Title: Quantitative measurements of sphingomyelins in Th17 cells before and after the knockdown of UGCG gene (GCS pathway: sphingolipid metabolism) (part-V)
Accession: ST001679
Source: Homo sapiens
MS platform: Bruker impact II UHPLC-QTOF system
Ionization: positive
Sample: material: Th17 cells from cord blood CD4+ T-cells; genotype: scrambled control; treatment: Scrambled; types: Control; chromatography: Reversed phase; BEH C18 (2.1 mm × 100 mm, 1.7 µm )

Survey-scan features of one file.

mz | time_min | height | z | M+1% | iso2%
377.323 | 6.03 | 8.4e2 | - | - | -
294.936 | 6.03 | 8.0e2 | - | - | -
455.405 | 6.03 | 7.6e2 | - | - | -
655.134 | 6.03 | 7.6e2 | - | - | -
831.510 | 6.03 | 1.3e3 | - | - | -
832.505 | 6.03 | 1.2e3 | - | - | -
231.889 | 6.03 | 1.2e3 | - | - | -
601.420 | 6.03 | 9.8e2 | - | - | -
368.216 | 6.03 | 9.8e2 | - | - | -
787.488 | 6.03 | 9.1e2 | - | - | -
904.519 | 6.03 | 8.5e2 | - | - | -
784.520 | 6.04 | 3.6e3 | 1 | 55 | -
307.031 | 6.04 | 2.1e3 | - | - | -
830.505 | 6.04 | 1.5e3 | - | - | -
563.462 | 6.04 | 1.5e3 | - | - | -
524.355 | 6.04 | 1.4e3 | - | - | -
810.537 | 6.04 | 1.4e3 | 1 | 75 | -
808.488 | 6.04 | 1.3e3 | 1 | 56 | 70
263.098 | 6.04 | 1.2e3 | - | - | -
794.502 | 6.04 | 1.1e3 | - | - | -
384.103 | 6.04 | 1.1e3 | - | - | -
788.491 | 6.04 | 9.7e2 | - | - | -
565.383 | 6.04 | 9.4e2 | - | - | -
431.236 | 6.04 | 8.4e2 | - | - | -
551.498 | 6.05 | 3.9e3 | - | - | -
776.556 | 6.05 | 2.4e3 | 1 | 54 | -
523.350 | 6.05 | 2.1e3 | - | - | -
838.615 | 6.05 | 1.1e3 | - | - | -
745.494 | 6.05 | 9.1e2 | - | - | -
569.495 | 6.05 | 7.5e2 | - | - | -
772.518 | 6.06 | 3.8e3 | 1 | 55 | -
758.506 | 6.06 | 3.6e3 | 1 | 53 | -
850.414 | 6.06 | 1.7e3 | 1 | 48 | 67
863.546 | 6.06 | 1.1e3 | - | - | -
353.296 | 6.06 | 1.1e3 | - | - | -
874.380 | 6.06 | 1.1e3 | - | - | -
812.457 | 6.06 | 1.1e3 | - | - | -
492.398 | 6.06 | 1.0e3 | - | - | -
834.439 | 6.06 | 9.0e2 | - | - | -
565.349 | 6.06 | 8.6e2 | - | - | -
242.878 | 6.06 | 7.8e2 | - | - | -
767.508 | 6.07 | 2.8e3 | - | - | -
769.504 | 6.07 | 1.8e3 | - | - | -
876.380 | 6.07 | 1.2e3 | - | - | -
835.496 | 6.07 | 1.0e3 | - | - | -
836.495 | 6.07 | 9.2e2 | 1 | 75 | -
306.035 | 6.07 | 8.9e2 | - | - | -
531.403 | 6.07 | 8.2e2 | - | - | -
275.255 | 6.07 | 7.8e2 | - | - | -
646.405 | 6.07 | 7.8e2 | - | - | -
824.399 | 6.08 | 4.9e3 | 1 | 50 | 65
786.442 | 6.08 | 2.9e3 | 1 | 45 | 51
713.523 | 6.08 | 2.7e3 | - | - | -
848.365 | 6.08 | 2.5e3 | 1 | 41 | 87
762.477 | 6.08 | 2.2e3 | 1 | 44 | -
808.425 | 6.08 | 2.1e3 | 1 | 44 | 58
590.530 | 6.08 | 1.2e3 | - | - | -
496.227 | 6.08 | 1.1e3 | - | - | -
579.415 | 6.08 | 1.1e3 | - | - | -
583.504 | 6.08 | 1.1e3 | - | - | -
784.464 | 6.08 | 1.1e3 | 1 | 54 | -
852.455 | 6.08 | 9.1e2 | - | - | -
929.660 | 6.08 | 8.9e2 | 2 | 115 | -
833.578 | 6.08 | 8.7e2 | - | - | -
879.511 | 6.08 | 8.6e2 | - | - | -
490.421 | 6.08 | 3.0e3 | 1 | 27 | -
650.435 | 6.08 | 1.2e3 | - | - | -
511.350 | 6.08 | 1.2e3 | - | - | -
775.249 | 6.08 | 1.1e3 | 1 | 72 | -
868.427 | 6.08 | 9.5e2 | 1 | 62 | -
547.467 | 6.08 | 8.0e2 | - | - | -
527.430 | 6.08 | 8.0e2 | - | - | -
705.359 | 6.09 | 4.3e3 | 1 | 43 | 50
754.475 | 6.09 | 2.7e3 | 1 | 67 | 52
473.394 | 6.09 | 2.0e3 | - | - | -
911.554 | 6.09 | 1.8e3 | 1 | 63 | -
602.412 | 6.09 | 1.8e3 | - | - | -
578.449 | 6.09 | 1.6e3 | - | - | -
850.505 | 6.09 | 1.4e3 | - | - | -
774.247 | 6.09 | 1.3e3 | - | - | -
853.441 | 6.09 | 9.5e2 | - | - | -
371.098 | 6.09 | 8.6e2 | - | - | -
798.501 | 6.09 | 8.0e2 | - | - | -
371.313 | 6.09 | 8.0e2 | - | - | -
693.497 | 6.09 | 7.5e2 | - | - | -
780.498 | 6.10 | 6.0e3 | - | - | -
782.496 | 6.10 | 3.3e3 | 1 | 48 | -
594.422 | 6.10 | 2.3e3 | - | - | -
551.402 | 6.10 | 1.8e3 | 1 | 47 | -
798.595 | 6.10 | 1.7e3 | 1 | 64 | -
733.507 | 6.10 | 1.2e3 | - | - | -
907.647 | 6.10 | 1.2e3 | 2 | 82 | -
795.503 | 6.10 | 1.1e3 | - | - | -
822.463 | 6.10 | 1.1e3 | - | - | -
828.403 | 6.10 | 9.2e2 | - | - | -
549.411 | 6.10 | 8.2e2 | - | - | -
838.438 | 6.10 | 8.1e2 | - | - | -
832.234 | 6.10 | 7.8e2 | 1 | 70 | -
781.502 | 6.11 | 6.1e3 | - | - | -
807.554 | 6.11 | 4.8e3 | 1 | 69 | 32
875.541 | 6.11 | 3.4e3 | 1 | 59 | -
847.493 | 6.11 | 2.7e3 | - | - | -
849.491 | 6.11 | 1.8e3 | - | - | -
891.514 | 6.11 | 1.6e3 | 1 | 66 | -
806.560 | 6.11 | 1.5e3 | - | - | -
889.572 | 6.11 | 1.2e3 | 1 | 50 | -
863.466 | 6.11 | 9.7e2 | - | - | -
826.507 | 6.11 | 7.9e2 | - | - | -
513.414 | 6.11 | 7.7e2 | - | - | -
838.520 | 6.12 | 1.1e3 | - | - | -
825.507 | 6.12 | 8.7e2 | - | - | -
786.428 | 6.13 | 2.4e3 | - | - | -
861.663 | 6.13 | 1.8e3 | 1 | 59 | -
556.489 | 6.13 | 1.4e3 | - | - | -
535.428 | 6.13 | 1.0e3 | - | - | -
908.650 | 6.13 | 8.4e2 | - | - | -
792.598 | 6.13 | 3.6e3 | 1 | 61 | -
764.530 | 6.13 | 2.8e3 | 1 | 52 | -
833.296 | 6.13 | 2.3e3 | - | - | -
814.530 | 6.13 | 1.8e3 | 1 | 79 | -
759.525 | 6.13 | 1.7e3 | - | - | -
734.521 | 6.13 | 1.3e3 | - | - | -
885.633 | 6.13 | 1.2e3 | 2 | 102 | -
735.524 | 6.13 | 1.2e3 | - | - | -
495.437 | 6.13 | 1.1e3 | - | - | -
779.550 | 6.13 | 1.0e3 | - | - | -
749.538 | 6.13 | 9.6e2 | - | - | -
530.472 | 6.13 | 9.1e2 | - | - | -
824.272 | 6.13 | 8.1e2 | - | - | -
664.646 | 6.13 | 7.9e2 | - | - | -
1347.860 | 6.14 | 5.8e3 | 1 | 76 | 40
725.370 | 6.14 | 5.2e3 | 1 | 48 | 50
1325.880 | 6.14 | 3.1e3 | 1 | 97 | 55
694.491 | 6.14 | 3.1e3 | 1 | 55 | -
707.486 | 6.14 | 2.9e3 | - | - | -
848.661 | 6.14 | 2.7e3 | 1 | 58 | -
821.439 | 6.14 | 2.3e3 | 1 | 43 | 47
823.268 | 6.14 | 1.7e3 | 3 | 78 | -
753.417 | 6.14 | 1.6e3 | 1 | 50 | -
793.357 | 6.14 | 1.5e3 | 1 | 51 | 55
1387.801 | 6.14 | 1.5e3 | 1 | 76 | 91
702.582 | 6.14 | 1.4e3 | - | - | -
753.543 | 6.14 | 1.2e3 | - | - | -
972.671 | 6.14 | 1.2e3 | 1 | 78 | -
963.578 | 6.14 | 8.8e2 | - | - | -
862.624 | 6.14 | 8.4e2 | - | - | -
835.296 | 6.15 | 2.2e3 | 1 | 47 | -
793.407 | 6.15 | 2.1e3 | 1 | 50 | 52
825.266 | 6.15 | 2.0e3 | 1 | 44 | 44
762.552 | 6.15 | 1.5e3 | 1 | 74 | -
663.729 | 6.15 | 1.0e3 | - | - | -
807.423 | 6.15 | 1.0e3 | - | - | -
663.858 | 6.15 | 9.2e2 | - | - | -
1075.698 | 6.15 | 8.5e2 | 1 | 75 | -
663.101 | 6.15 | 8.1e2 | - | - | -
730.533 | 6.16 | 2.9e3 | - | - | -
572.484 | 6.16 | 2.6e3 | 1 | 46 | -
778.548 | 6.16 | 1.7e3 | - | - | -
836.214 | 6.16 | 1.4e3 | 1 | 65 | -
663.197 | 6.16 | 1.1e3 | - | - | -
834.300 | 6.16 | 1.1e3 | - | - | -
791.494 | 6.16 | 1.1e3 | - | - | -
696.489 | 6.17 | 3.6e3 | 1 | 47 | -
648.492 | 6.17 | 2.5e3 | - | - | -
226.103 | 6.17 | 9.3e2 | - | - | -
388.251 | 6.17 | 8.9e2 | - | - | -
242.923 | 6.17 | 8.7e2 | - | - | -
306.035 | 6.17 | 8.3e2 | - | - | -
591.531 | 6.17 | 7.9e2 | - | - | -
703.504 | 6.17 | 7.6e2 | - | - | -
704.517 | 6.18 | 3.6e3 | 1 | 47 | -
593.413 | 6.18 | 2.2e3 | - | - | -
294.936 | 6.18 | 8.6e2 | - | - | -
863.622 | 6.19 | 1.4e3 | - | - | -
414.067 | 6.19 | 9.2e2 | - | - | -
818.597 | 6.19 | 7.7e2 | - | - | -
832.577 | 6.19 | 3.4e3 | 1 | 53 | -
655.561 | 6.19 | 3.0e3 | 1 | 38 | -
521.391 | 6.19 | 1.4e3 | - | - | -
672.522 | 6.19 | 9.4e2 | - | - | -
637.464 | 6.19 | 9.1e2 | - | - | -
587.460 | 6.19 | 8.7e2 | - | - | -
384.102 | 6.19 | 7.9e2 | - | - | -
848.550 | 6.20 | 3.6e3 | 1 | 50 | -
319.281 | 6.20 | 1.0e3 | - | - | -
561.445 | 6.20 | 1.0e3 | - | - | -
263.098 | 6.20 | 8.7e2 | - | - | -
876.525 | 6.20 | 7.9e2 | - | - | -
789.761 | 6.21 | 4.8e3 | - | - | -
694.629 | 6.21 | 2.8e3 | 1 | 42 | -
577.418 | 6.21 | 2.6e3 | 1 | 42 | 37
872.515 | 6.21 | 1.8e3 | 1 | 50 | -
603.435 | 6.21 | 1.7e3 | - | - | -
635.384 | 6.21 | 1.4e3 | - | - | -
864.122 | 6.21 | 1.4e3 | 2 | 90 | -
708.840 | 6.21 | 1.1e3 | - | - | -
291.053 | 6.21 | 8.2e2 | - | - | -
714.582 | 6.21 | 7.6e2 | - | - | -
571.457 | 6.21 | 7.5e2 | - | - | -
713.523 | 6.22 | 2.6e3 | - | - | -
